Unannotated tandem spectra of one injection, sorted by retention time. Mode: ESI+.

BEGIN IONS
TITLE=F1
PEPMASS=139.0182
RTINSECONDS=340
56.966 100
72.938 3
79.950 5
97.992 9
111.044 12
113.964 7
115.970 38
116.002 4
121.040 15
122.069 11
131.975 3
END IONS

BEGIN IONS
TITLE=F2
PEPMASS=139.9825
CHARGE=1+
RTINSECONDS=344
80.946 14
98.956 5
116.966 100
139.982 74
END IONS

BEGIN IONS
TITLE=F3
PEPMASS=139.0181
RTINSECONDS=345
56.966 100
72.938 4
79.950 6
97.992 13
111.045 9
113.964 8
115.970 35
116.002 4
121.040 16
122.069 11
131.975 4
END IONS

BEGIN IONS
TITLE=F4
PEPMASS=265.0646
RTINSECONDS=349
55.055 2
72.082 56
89.108 2
120.081 4
145.029 3
166.086 13
177.055 36
219.059 4
248.129 3
265.064 100
END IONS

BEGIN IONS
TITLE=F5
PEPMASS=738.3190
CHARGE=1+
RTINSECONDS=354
181.086 41
199.097 100
378.176 16
END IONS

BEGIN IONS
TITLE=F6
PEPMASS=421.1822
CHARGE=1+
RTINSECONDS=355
60.056 22
61.040 16
115.039 3
127.039 5
145.050 3
181.086 66
199.097 100
END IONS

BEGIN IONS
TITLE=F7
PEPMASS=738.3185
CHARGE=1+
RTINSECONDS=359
181.086 41
199.097 100
378.176 15
END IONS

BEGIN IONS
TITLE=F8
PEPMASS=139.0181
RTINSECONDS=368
56.966 100
72.938 4
79.949 6
93.070 4
97.992 13
111.044 7
113.964 9
115.970 39
116.002 5
121.040 16
122.069 11
131.974 4
END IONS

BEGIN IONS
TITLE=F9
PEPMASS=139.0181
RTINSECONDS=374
56.966 100
79.950 6
93.070 4
97.992 12
111.045 10
113.964 8
115.970 31
116.002 4
121.040 14
122.068 10
END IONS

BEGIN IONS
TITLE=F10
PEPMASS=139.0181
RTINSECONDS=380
56.966 100
72.938 4
79.022 3
79.949 4
93.070 4
97.992 12
111.045 11
113.964 8
115.970 36
116.002 4
121.040 14
122.069 11
131.975 4
END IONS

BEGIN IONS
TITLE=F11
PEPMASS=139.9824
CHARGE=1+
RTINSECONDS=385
80.946 14
98.956 8
116.966 100
139.982 80
END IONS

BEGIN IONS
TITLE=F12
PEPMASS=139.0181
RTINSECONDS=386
56.966 100
79.949 5
97.960 3
97.992 14
111.044 8
113.964 9
115.970 37
116.002 5
121.040 16
122.068 11
END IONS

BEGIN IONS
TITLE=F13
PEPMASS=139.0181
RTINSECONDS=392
56.966 100
79.950 5
97.992 11
111.044 6
113.964 10
115.970 33
116.002 6
121.040 16
122.069 10
131.974 3
END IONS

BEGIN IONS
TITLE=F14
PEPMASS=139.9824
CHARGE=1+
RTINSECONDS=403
80.946 15
98.956 6
116.966 100
139.982 80
END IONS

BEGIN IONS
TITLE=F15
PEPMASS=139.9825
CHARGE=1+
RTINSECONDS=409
80.946 15
98.956 7
116.966 100
139.982 81
END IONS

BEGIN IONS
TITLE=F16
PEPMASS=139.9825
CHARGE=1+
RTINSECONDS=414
80.946 15
98.956 7
116.966 100
139.982 74
END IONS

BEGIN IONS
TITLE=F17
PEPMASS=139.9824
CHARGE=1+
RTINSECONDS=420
80.946 15
98.956 7
116.966 100
139.982 76
END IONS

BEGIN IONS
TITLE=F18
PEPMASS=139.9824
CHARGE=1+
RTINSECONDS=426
80.946 15
98.956 6
116.966 100
139.982 77
END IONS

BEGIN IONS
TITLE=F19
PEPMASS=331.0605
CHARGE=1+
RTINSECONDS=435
56.966 3
97.992 14
116.002 14
134.013 7
141.981 12
159.992 40
178.002 31
222.044 18
240.054 29
258.065 9
264.055 5
271.108 9
282.066 3
286.108 4
290.033 21
308.044 100
326.055 7
331.060 3
END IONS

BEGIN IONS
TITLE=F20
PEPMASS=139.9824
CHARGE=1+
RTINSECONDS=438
80.946 14
98.956 6
116.967 100
139.982 74
END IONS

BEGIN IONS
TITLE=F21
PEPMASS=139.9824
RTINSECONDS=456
80.946 14
98.956 6
98.985 3
116.966 100
139.982 74
END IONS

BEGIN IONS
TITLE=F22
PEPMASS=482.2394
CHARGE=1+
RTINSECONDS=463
164.071 40
302.102 3
302.175 4
320.186 100
482.239 60
END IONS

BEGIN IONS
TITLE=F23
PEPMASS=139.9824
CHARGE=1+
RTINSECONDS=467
74.097 3
80.946 15
98.956 6
98.985 3
116.966 100
139.982 76
END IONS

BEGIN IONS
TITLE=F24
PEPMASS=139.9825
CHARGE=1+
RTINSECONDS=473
74.097 3
80.946 14
98.956 6
116.966 100
139.982 77
END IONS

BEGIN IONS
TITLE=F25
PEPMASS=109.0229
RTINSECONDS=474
67.055 3
74.998 7
77.002 13
86.007 100
95.012 11
END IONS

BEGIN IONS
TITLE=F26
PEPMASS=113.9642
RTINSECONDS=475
55.935 5
62.024 8
69.070 3
71.030 100
72.938 17
79.055 4
80.035 17
81.996 5
86.061 3
90.948 13
91.002 26
91.058 3
113.964 3
END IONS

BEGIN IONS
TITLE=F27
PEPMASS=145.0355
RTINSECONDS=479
62.930 7
81.015 15
81.071 4
84.960 4
85.029 5
90.020 7
99.044 3
103.956 5
121.966 79
122.019 100
END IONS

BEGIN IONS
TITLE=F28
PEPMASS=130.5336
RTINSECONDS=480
77.999 16
87.005 100
96.010 7
113.964 26
END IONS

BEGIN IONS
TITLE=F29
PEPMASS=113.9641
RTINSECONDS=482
55.935 4
62.025 8
68.050 4
71.030 100
72.938 17
80.035 13
81.996 5
86.061 6
90.948 13
91.002 22
100.007 3
108.959 3
END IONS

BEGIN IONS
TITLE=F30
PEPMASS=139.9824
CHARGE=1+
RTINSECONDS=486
80.946 15
98.956 6
116.966 100
139.982 79
END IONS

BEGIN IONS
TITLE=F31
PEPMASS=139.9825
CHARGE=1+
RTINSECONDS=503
74.097 3
80.946 13
98.956 5
116.967 100
139.982 76
END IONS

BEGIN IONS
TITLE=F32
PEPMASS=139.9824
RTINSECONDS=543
56.966 3
74.097 5
80.946 15
98.956 6
116.966 100
139.982 70
END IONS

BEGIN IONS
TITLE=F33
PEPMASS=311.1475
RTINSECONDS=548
58.066 64
59.069 11
234.063 2
240.110 5
311.147 100
END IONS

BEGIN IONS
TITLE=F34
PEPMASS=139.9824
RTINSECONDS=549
74.097 5
80.946 16
98.956 7
98.985 3
116.966 100
139.982 78
END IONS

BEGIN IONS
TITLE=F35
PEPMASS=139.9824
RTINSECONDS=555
56.966 3
74.097 5
80.946 14
98.956 7
98.985 4
116.966 100
139.982 83
END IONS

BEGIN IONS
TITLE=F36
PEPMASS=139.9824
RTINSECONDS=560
74.097 4
80.946 15
98.956 6
98.985 3
116.966 100
139.982 78
END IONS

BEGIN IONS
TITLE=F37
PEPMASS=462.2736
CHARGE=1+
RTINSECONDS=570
77.006 13
95.016 22
121.032 5
145.068 24
147.047 100
165.058 6
189.094 10
191.074 27
235.100 5
279.127 3
367.178 4
409.226 37
462.274 4
END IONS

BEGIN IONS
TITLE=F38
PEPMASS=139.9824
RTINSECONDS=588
74.097 5
80.946 14
98.956 6
98.985 3
116.966 100
139.982 75
END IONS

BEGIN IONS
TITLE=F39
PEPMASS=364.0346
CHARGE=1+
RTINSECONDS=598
128.986 6
146.997 5
160.991 5
179.002 29
197.012 100
205.018 4
215.023 22
223.028 29
225.007 5
241.038 10
243.018 4
249.007 5
251.023 11
253.003 3
267.018 36
269.034 9
285.029 7
295.013 24
313.023 17
323.007 14
341.018 10
END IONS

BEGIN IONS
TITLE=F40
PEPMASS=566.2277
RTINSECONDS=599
117.996 9
151.075 4
179.107 7
180.115 75
197.063 3
220.079 18
252.108 3
298.111 100
314.075 3
367.082 3
368.084 8
386.095 5
403.103 9
404.106 27
460.162 4
566.232 9
END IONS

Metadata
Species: Piper nigrum
Instrument: Q Exactive
Material: leaf
Data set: Chemotyping of leaf and stem of 5 species of the genus Piper
